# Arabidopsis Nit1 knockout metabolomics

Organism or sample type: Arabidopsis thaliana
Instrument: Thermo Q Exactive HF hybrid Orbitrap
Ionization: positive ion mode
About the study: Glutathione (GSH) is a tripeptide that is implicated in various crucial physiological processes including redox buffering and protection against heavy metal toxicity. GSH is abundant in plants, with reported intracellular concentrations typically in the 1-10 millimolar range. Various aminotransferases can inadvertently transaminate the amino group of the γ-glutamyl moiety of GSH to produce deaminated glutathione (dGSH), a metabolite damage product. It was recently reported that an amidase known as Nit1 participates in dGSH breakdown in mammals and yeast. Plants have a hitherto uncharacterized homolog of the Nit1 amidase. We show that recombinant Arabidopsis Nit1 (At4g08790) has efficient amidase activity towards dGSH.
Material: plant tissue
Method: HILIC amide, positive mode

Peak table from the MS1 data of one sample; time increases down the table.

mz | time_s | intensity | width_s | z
61.0400 | 2 | 1.5e6 | 3 | -
88.0758 | 6 | 4.6e6 | 5 | -
130.1592 | 6 | 1.8e6 | 12 | -
84.0445 | 6 | 1.2e6 | 7 | -
106.0500 | 6 | 9.6e5 | 4 | -
88.0758 | 12 | 4.5e6 | 6 | -
92.0370 | 12 | 1.4e6 | 2 | -
84.0446 | 13 | 1.0e6 | 3 | -
61.0400 | 14 | 1.6e6 | 3 | -
106.0500 | 14 | 9.2e5 | 3 | -
84.0445 | 15 | 9.5e5 | 2 | -
146.0636 | 16 | 6.9e6 | 6 | -
61.0399 | 17 | 1.5e6 | 3 | -
158.0272 | 19 | 3.9e6 | 10 | -
118.0652 | 20 | 2.0e6 | 9 | -
88.0758 | 20 | 4.4e6 | 4 | -
61.0399 | 21 | 1.7e6 | 3 | -
84.0445 | 21 | 1.0e6 | 3 | -
116.0707 | 21 | 1.0e6 | 5 | -
130.0500 | 21 | 3.2e6 | 13 | -
116.0710 | 22 | 9.4e5 | 2 | -
84.0445 | 23 | 9.5e5 | 3 | -
61.0399 | 23 | 1.7e6 | 5 | -
88.0758 | 25 | 4.5e6 | 3 | -
130.1592 | 25 | 1.7e6 | 29 | -
163.1330 | 26 | 2.5e6 | 9 | -
116.0708 | 27 | 1.1e6 | 3 | -
88.0758 | 29 | 4.4e6 | 2 | -
163.1330 | 29 | 2.3e6 | 2 | -
146.0635 | 30 | 7.7e6 | 3 | -
84.0445 | 30 | 1.1e6 | 4 | -
88.0758 | 31 | 4.5e6 | 14 | -
116.0707 | 31 | 1.1e6 | 2 | -
61.0400 | 32 | 1.5e6 | 2 | -
146.0636 | 33 | 7.3e6 | 4 | -
170.1177 | 33 | 3.1e6 | 44 | -
84.0445 | 33 | 9.7e5 | 5 | -
106.0500 | 33 | 9.0e5 | 5 | -
118.0653 | 34 | 2.0e6 | 10 | -
158.0272 | 36 | 4.6e6 | 14 | -
61.0399 | 36 | 1.8e6 | 5 | -
84.0445 | 36 | 9.5e5 | 2 | -
146.0636 | 37 | 6.7e6 | 3 | -
92.0370 | 37 | 1.0e6 | 2 | -
146.0636 | 38 | 6.8e6 | 2 | -
61.0399 | 39 | 1.5e6 | 2 | -
92.0370 | 40 | 1.1e6 | 2 | -
61.0400 | 40 | 1.7e6 | 2 | 1
146.0636 | 44 | 6.9e6 | 8 | -
116.0708 | 44 | 1.1e6 | 16 | 1
84.0445 | 44 | 9.6e5 | 5 | 1
106.0500 | 44 | 8.9e5 | 3 | -
130.1592 | 45 | 1.6e6 | 13 | -
88.0758 | 46 | 4.3e6 | 3 | -
118.0653 | 46 | 1.9e6 | 10 | -
88.0758 | 48 | 4.4e6 | 4 | -
84.0445 | 48 | 1.0e6 | 6 | -
61.0399 | 49 | 1.8e6 | 22 | -
116.0707 | 49 | 1.1e6 | 4 | -
146.0635 | 50 | 6.9e6 | 3 | -
163.1330 | 50 | 2.3e6 | 12 | -
92.0370 | 50 | 1.2e6 | 4 | 1
680.4810 | 52 | 5.1e6 | 2 | 1
608.5255 | 52 | 2.9e6 | 2 | 1
610.5410 | 52 | 1.4e6 | 2 | 1
158.0272 | 53 | 4.3e6 | 6 | -
518.3694 | 53 | 9.2e5 | 2 | 1
376.3062 | 53 | 7.5e6 | 2 | 1
146.0635 | 53 | 6.0e6 | 3 | -
359.2797 | 53 | 5.3e6 | 2 | 1
403.2332 | 53 | 1.2e6 | 2 | -
397.2356 | 53 | 9.4e5 | 2 | -
155.0704 | 54 | 1.6e6 | 2 | -
279.1595 | 54 | 7.5e6 | 2 | 1
149.0235 | 54 | 3.7e6 | 1 | 1
385.1992 | 54 | 3.6e6 | 2 | 1
369.2253 | 54 | 1.3e6 | 3 | 1
607.2923 | 54 | 1.0e6 | 2 | -
205.0863 | 54 | 9.7e5 | 2 | -
317.1153 | 54 | 9.0e5 | 2 | -
229.1802 | 55 | 2.0e6 | 2 | 1
227.2009 | 55 | 1.6e6 | 2 | -
231.1593 | 55 | 1.3e6 | 2 | -
246.2068 | 55 | 9.5e5 | 2 | -
292.1759 | 55 | 2.0e6 | 2 | -
267.1724 | 55 | 1.3e6 | 2 | -
158.0272 | 56 | 4.9e6 | 6 | -
160.0759 | 56 | 3.6e6 | 2 | 1
236.1132 | 56 | 6.7e6 | 2 | 1
159.0654 | 56 | 1.8e6 | 2 | -
230.1754 | 56 | 1.4e6 | 2 | 1
278.1603 | 56 | 9.1e5 | 2 | -
675.6773 | 57 | 2.4e6 | 1 | -
118.0653 | 57 | 1.9e6 | 9 | -
277.1285 | 57 | 1.4e6 | 2 | -
235.1478 | 57 | 1.3e6 | 2 | -
256.1546 | 57 | 1.1e6 | 2 | -
213.1489 | 57 | 9.3e5 | 3 | 1
228.1961 | 57 | 8.0e6 | 2 | 1
146.0636 | 57 | 6.4e6 | 6 | -
264.2537 | 57 | 6.4e6 | 2 | 1
244.1911 | 57 | 5.5e6 | 2 | 1
187.1266 | 57 | 5.0e6 | 2 | -
237.0695 | 57 | 4.1e6 | 2 | 1
144.9823 | 57 | 3.2e6 | 8 | -
208.1699 | 57 | 2.3e6 | 2 | -
424.2829 | 57 | 2.0e6 | 2 | 1
310.3109 | 57 | 2.0e6 | 2 | -
209.1539 | 57 | 1.7e6 | 2 | 1
408.3089 | 57 | 9.7e5 | 2 | -
158.1541 | 58 | 5.1e6 | 2 | 1
192.1385 | 58 | 1.9e6 | 2 | -
202.1440 | 58 | 1.6e6 | 2 | 1
185.1175 | 58 | 9.6e5 | 3 | -
223.0539 | 58 | 2.6e6 | 2 | -
239.1281 | 58 | 2.4e6 | 2 | 1
167.1069 | 58 | 1.2e6 | 3 | 1
176.0708 | 58 | 1.1e6 | 2 | -
217.1073 | 59 | 7.5e6 | 2 | 1
234.1339 | 59 | 3.8e6 | 2 | -
332.2799 | 59 | 1.8e6 | 2 | -
163.0755 | 59 | 1.7e6 | 2 | -
130.0653 | 59 | 1.4e6 | 2 | -
169.0861 | 59 | 1.2e6 | 2 | -
153.0912 | 59 | 9.6e5 | 4 | 1
205.0975 | 59 | 4.5e6 | 2 | 1
183.0777 | 59 | 1.3e6 | 3 | -
235.1542 | 59 | 9.6e5 | 2 | -
88.0758 | 60 | 4.2e6 | 5 | -
118.0652 | 60 | 1.9e6 | 6 | -
164.1072 | 60 | 1.2e6 | 2 | -
116.0530 | 60 | 1.1e6 | 2 | -
554.5149 | 60 | 1.0e6 | 2 | -
201.0661 | 60 | 9.7e5 | 2 | -
305.0958 | 60 | 9.3e5 | 2 | -
131.1068 | 61 | 5.8e6 | 2 | 1
291.0801 | 61 | 1.9e6 | 2 | -
258.1339 | 61 | 1.7e6 | 2 | -
109.1013 | 61 | 1.4e6 | 2 | -
225.9782 | 61 | 1.4e6 | 2 | -
149.0599 | 61 | 1.0e6 | 2 | -
117.0911 | 61 | 9.0e5 | 2 | -
180.1596 | 61 | 6.2e6 | 2 | 1
107.0704 | 61 | 3.3e6 | 4 | -
184.1334 | 61 | 1.8e6 | 3 | -
272.0543 | 62 | 3.1e6 | 2 | -
467.1893 | 62 | 2.7e6 | 1 | -
279.1561 | 62 | 2.1e6 | 2 | -
266.1521 | 62 | 1.5e6 | 2 | -
256.0802 | 62 | 1.3e6 | 2 | -
250.1782 | 62 | 9.8e5 | 2 | -
432.2386 | 62 | 9.5e5 | 2 | 1
170.1000 | 62 | 1.3e6 | 2 | -
273.1235 | 62 | 9.5e5 | 2 | -
158.0272 | 63 | 4.3e6 | 5 | -
214.1803 | 63 | 3.4e6 | 3 | 1
239.1280 | 63 | 3.1e6 | 2 | 1
115.0755 | 63 | 2.7e6 | 2 | 1
89.0598 | 63 | 2.5e6 | 2 | -
256.1545 | 63 | 2.0e6 | 2 | 1
146.0603 | 63 | 9.4e5 | 2 | 1
191.1279 | 63 | 5.7e6 | 2 | 1
259.1080 | 63 | 4.7e6 | 2 | 1
208.1546 | 63 | 4.2e6 | 2 | 1
107.0704 | 63 | 4.2e6 | 3 | 1
297.0638 | 63 | 1.1e6 | 2 | -
183.1018 | 64 | 2.5e6 | 3 | 1
243.9955 | 64 | 1.6e6 | 2 | -
142.1228 | 64 | 1.5e6 | 1 | -
218.1390 | 64 | 1.3e6 | 2 | 1
176.0708 | 64 | 1.1e6 | 2 | -
146.0635 | 64 | 6.2e6 | 6 | -
102.1278 | 64 | 3.9e6 | 4 | -
200.1648 | 64 | 3.4e6 | 2 | 1
307.1876 | 64 | 9.7e5 | 2 | -
169.0610 | 64 | 9.0e5 | 2 | -
118.0652 | 65 | 2.1e6 | 13 | -
172.0970 | 65 | 1.6e6 | 2 | -
128.1071 | 65 | 1.3e6 | 4 | -
114.0915 | 65 | 1.2e6 | 15 | -
309.2274 | 65 | 9.6e5 | 2 | -
240.0820 | 65 | 2.9e6 | 2 | 1
247.1841 | 65 | 1.8e6 | 2 | -
224.1081 | 65 | 1.4e6 | 2 | 1
138.1278 | 65 | 1.2e6 | 2 | -
128.0529 | 65 | 7.2e6 | 2 | -
88.0758 | 65 | 4.3e6 | 4 | -
193.0505 | 65 | 2.0e6 | 2 | -
237.1092 | 65 | 1.9e6 | 2 | -
133.0682 | 65 | 1.5e6 | 2 | -
186.1490 | 65 | 1.4e6 | 2 | -
230.0072 | 65 | 1.3e6 | 2 | -
214.0332 | 65 | 8.9e5 | 2 | -
369.0799 | 66 | 1.4e6 | 2 | -
135.1016 | 66 | 4.1e6 | 3 | 1
169.1337 | 66 | 3.9e6 | 2 | -
205.0973 | 66 | 3.0e6 | 2 | -
111.0917 | 66 | 2.3e6 | 2 | -
124.1122 | 66 | 1.3e6 | 2 | -
379.2358 | 66 | 1.1e6 | 2 | -
71.9904 | 67 | 6.2e6 | 2 | -
215.9917 | 67 | 3.2e6 | 2 | -
118.0686 | 67 | 3.2e6 | 2 | -
109.1013 | 67 | 3.1e6 | 1 | 1
200.0177 | 67 | 2.6e6 | 2 | -
98.0601 | 67 | 2.5e6 | 2 | -
182.0271 | 67 | 1.8e6 | 2 | -
115.0367 | 67 | 1.7e6 | 2 | -
92.0370 | 67 | 1.0e6 | 6 | -
160.0758 | 67 | 9.6e5 | 2 | -
226.0665 | 67 | 9.4e5 | 2 | -
195.0624 | 67 | 9.4e5 | 2 | -
177.3830 | 67 | 9.1e5 | 2 | -
223.0934 | 67 | 2.8e6 | 3 | -
117.1023 | 67 | 1.9e6 | 2 | -
130.0652 | 67 | 1.6e6 | 2 | -
194.1154 | 67 | 1.3e6 | 3 | -
106.0500 | 67 | 8.9e5 | 23 | -
164.0199 | 68 | 6.8e6 | 3 | 1
155.1067 | 68 | 3.4e6 | 3 | 1
210.0891 | 68 | 1.7e6 | 2 | -
607.2917 | 68 | 1.3e6 | 2 | -
105.0370 | 68 | 9.2e5 | 3 | -
119.0527 | 68 | 5.8e6 | 2 | -
191.1102 | 68 | 4.7e6 | 2 | 1
180.0689 | 68 | 6.6e6 | 2 | -
144.0479 | 68 | 2.2e6 | 2 | -
111.1169 | 68 | 1.6e6 | 2 | -
258.0111 | 68 | 1.6e6 | 2 | -
141.0911 | 68 | 1.0e6 | 2 | -
80.0496 | 69 | 4.8e6 | 3 | 1
131.0526 | 69 | 4.6e6 | 2 | -
103.0577 | 69 | 1.6e6 | 2 | -
158.1177 | 69 | 2.8e6 | 3 | -
184.1335 | 69 | 2.1e6 | 2 | 1
95.0856 | 69 | 1.0e6 | 3 | -
237.1699 | 69 | 9.6e5 | 3 | -
204.1444 | 70 | 8.3e6 | 3 | 1
238.2015 | 70 | 5.1e6 | 3 | 1
116.0707 | 70 | 4.6e6 | 3 | 1
103.0755 | 70 | 4.2e6 | 2 | 1
89.0598 | 70 | 3.5e6 | 2 | -
216.1960 | 71 | 1.5e6 | 2 | -
97.0762 | 71 | 2.9e6 | 3 | -
198.0352 | 72 | 2.7e6 | 2 | -
205.1372 | 72 | 2.7e6 | 2 | -
161.0788 | 72 | 2.0e6 | 2 | -
96.0809 | 72 | 1.9e6 | 2 | -
130.0864 | 72 | 1.8e6 | 3 | -
195.1239 | 72 | 1.5e6 | 2 | -
146.9804 | 72 | 1.3e6 | 8 | -
216.1385 | 72 | 1.3e6 | 2 | -
154.1228 | 72 | 1.2e6 | 2 | -
115.0578 | 72 | 1.0e6 | 2 | -
186.1127 | 72 | 9.1e5 | 2 | -
88.0758 | 72 | 6.0e6 | 8 | 1
126.0915 | 72 | 4.8e6 | 2 | -
418.0816 | 72 | 3.5e6 | 2 | -
179.0738 | 72 | 3.4e6 | 2 | -
130.0500 | 72 | 3.1e6 | 16 | -
416.0658 | 72 | 2.9e6 | 2 | -
144.9824 | 72 | 2.7e6 | 8 | -
123.1169 | 72 | 1.6e6 | 2 | -
147.0474 | 72 | 1.2e6 | 2 | -
191.1215 | 73 | 5.2e6 | 3 | 1
102.1279 | 73 | 4.4e6 | 10 | -
82.0652 | 73 | 2.0e6 | 2 | -
145.5786 | 73 | 1.5e6 | 2 | -
146.5509 | 73 | 1.5e6 | 2 | -
75.0264 | 73 | 1.2e6 | 3 | -
447.3471 | 73 | 1.0e6 | 2 | -
103.0578 | 73 | 9.4e5 | 2 | -
147.0605 | 74 | 4.7e6 | 3 | -
63.9983 | 74 | 2.4e6 | 3 | -
85.0108 | 74 | 1.8e6 | 3 | -
117.0370 | 74 | 1.6e6 | 2 | -
145.1202 | 74 | 1.5e6 | 2 | -
81.0336 | 74 | 1.4e6 | 2 | -
65.0059 | 74 | 1.3e6 | 2 | -
148.2235 | 74 | 1.1e6 | 2 | -
143.9501 | 74 | 1.1e6 | 2 | -
245.1321 | 74 | 3.6e6 | 2 | -
149.0743 | 74 | 4.5e6 | 3 | -
158.0273 | 74 | 4.1e6 | 4 | -
210.0622 | 75 | 1.4e6 | 2 | -
175.0868 | 75 | 4.6e6 | 2 | 1
130.1592 | 75 | 1.7e6 | 23 | -
130.0653 | 75 | 1.7e6 | 2 | -
223.1543 | 75 | 1.2e6 | 3 | -
186.1127 | 75 | 1.1e6 | 2 | -
152.1283 | 76 | 4.5e6 | 3 | -
157.0837 | 76 | 3.9e6 | 2 | 1
135.1017 | 76 | 3.5e6 | 2 | 1
160.0759 | 76 | 2.9e6 | 2 | -
106.0500 | 76 | 8.9e5 | 18 | 1
102.0551 | 76 | 2.2e6 | 4 | -
792.5629 | 76 | 2.0e6 | 2 | 1
204.1597 | 76 | 1.7e6 | 2 | 1
282.1470 | 77 | 2.1e6 | 2 | 1
266.1730 | 77 | 1.6e6 | 2 | -
764.5315 | 77 | 3.2e6 | 2 | 1
130.0500 | 77 | 2.8e6 | 2 | -
785.4611 | 77 | 1.3e6 | 2 | 1
149.0633 | 78 | 7.8e6 | 5 | 1
103.0867 | 78 | 2.4e6 | 2 | -
74.0965 | 78 | 9.4e5 | 29 | -
104.0707 | 78 | 1.9e6 | 1 | 1
172.0970 | 79 | 1.5e6 | 2 | -
74.0602 | 79 | 1.4e6 | 2 | -
236.1140 | 79 | 8.9e5 | 2 | -
130.0500 | 79 | 3.0e6 | 2 | -
230.1754 | 79 | 3.5e6 | 2 | 1
212.1649 | 79 | 2.6e6 | 2 | 1
142.0865 | 79 | 1.4e6 | 3 | 1
143.1181 | 79 | 1.4e6 | 2 | -
400.1244 | 80 | 2.6e6 | 2 | 1
174.1491 | 80 | 2.3e6 | 2 | -
374.0643 | 80 | 8.4e6 | 1 | -
200.1284 | 80 | 7.3e6 | 2 | -
202.1440 | 80 | 1.1e6 | 3 | -
198.1491 | 81 | 2.4e6 | 1 | -
216.1596 | 81 | 2.1e6 | 1 | -
264.0298 | 81 | 1.5e6 | 2 | -
366.0770 | 81 | 1.4e6 | 1 | -
160.0759 | 81 | 8.1e6 | 2 | 1
102.0551 | 81 | 4.4e6 | 4 | 1
250.0028 | 81 | 4.2e6 | 1 | -
270.0092 | 81 | 3.2e6 | 1 | -
135.0475 | 81 | 2.9e6 | 2 | -
209.1386 | 81 | 2.4e6 | 2 | -
130.0651 | 81 | 2.3e6 | 2 | -
184.1334 | 81 | 1.6e6 | 2 | -
129.1024 | 81 | 1.0e6 | 2 | -
207.0767 | 81 | 1.0e6 | 1 | -
114.0552 | 81 | 8.9e5 | 2 | -
96.0445 | 82 | 7.5e6 | 2 | -
160.1333 | 82 | 5.7e6 | 2 | -
180.0691 | 82 | 4.7e6 | 1 | -
124.1123 | 82 | 3.8e6 | 2 | -
224.0235 | 82 | 2.9e6 | 2 | -
153.0911 | 82 | 2.6e6 | 2 | -
125.0963 | 82 | 2.5e6 | 2 | -
152.1071 | 82 | 2.5e6 | 2 | -
98.0602 | 82 | 2.5e6 | 3 | -
86.0601 | 82 | 2.2e6 | 1 | -
226.0842 | 82 | 2.0e6 | 2 | -
209.0811 | 82 | 2.0e6 | 3 | -
107.0856 | 82 | 1.9e6 | 2 | -
252.0726 | 82 | 1.8e6 | 2 | -
130.0864 | 82 | 1.6e6 | 2 | -
236.0235 | 82 | 1.3e6 | 1 | -
137.0598 | 82 | 1.1e6 | 2 | -
135.0806 | 82 | 9.3e5 | 2 | -
176.0707 | 82 | 8.9e5 | 2 | -
156.1021 | 82 | 6.3e6 | 2 | 1
294.0291 | 82 | 6.2e6 | 2 | -
97.0398 | 82 | 4.7e6 | 2 | -
174.1127 | 82 | 3.5e6 | 2 | 1
116.0708 | 82 | 3.4e6 | 2 | -
335.1606 | 82 | 3.4e6 | 2 | -
219.0767 | 82 | 3.0e6 | 2 | -
251.0885 | 82 | 2.3e6 | 1 | -
118.0653 | 82 | 2.2e6 | 11 | -
212.0234 | 82 | 1.9e6 | 2 | -
132.1020 | 82 | 1.8e6 | 2 | -
128.1071 | 82 | 1.6e6 | 2 | -
344.0537 | 82 | 1.5e6 | 2 | -
139.0755 | 82 | 1.3e6 | 2 | -
252.0184 | 82 | 1.2e6 | 2 | -
182.1179 | 82 | 9.8e5 | 2 | -
333.1337 | 82 | 9.7e5 | 2 | -
111.0554 | 82 | 9.1e5 | 2 | -
130.0501 | 82 | 6.4e6 | 4 | -
159.1130 | 82 | 5.4e6 | 2 | -
321.1482 | 82 | 5.2e6 | 2 | 1
191.0851 | 82 | 3.4e6 | 2 | -
573.4886 | 82 | 2.9e6 | 2 | 1
762.5284 | 82 | 2.9e6 | 2 | 1
163.0504 | 82 | 2.1e6 | 1 | -
266.0340 | 82 | 1.8e6 | 2 | -
195.9922 | 82 | 1.8e6 | 2 | -
112.0395 | 82 | 1.4e6 | 2 | -
148.0250 | 82 | 1.2e6 | 2 | -
575.5045 | 82 | 1.0e6 | 2 | -
303.1373 | 82 | 9.9e5 | 2 | -
760.5133 | 83 | 3.4e6 | 2 | 1
571.4728 | 83 | 3.3e6 | 2 | 1
610.2138 | 83 | 3.3e6 | 2 | 1
579.5355 | 83 | 2.3e6 | 2 | 1
194.0672 | 83 | 2.1e6 | 2 | -
229.0709 | 83 | 2.1e6 | 1 | -
264.1082 | 83 | 1.5e6 | 1 | -
60.0447 | 83 | 1.3e6 | 2 | -
768.5760 | 83 | 1.1e6 | 2 | 1
176.0743 | 83 | 9.0e5 | 2 | -
256.1758 | 83 | 7.4e6 | 2 | 1
212.1496 | 83 | 4.4e6 | 2 | -
207.0655 | 83 | 4.3e6 | 3 | 1
162.0585 | 83 | 2.0e6 | 2 | -
365.1713 | 83 | 1.3e6 | 2 | 1
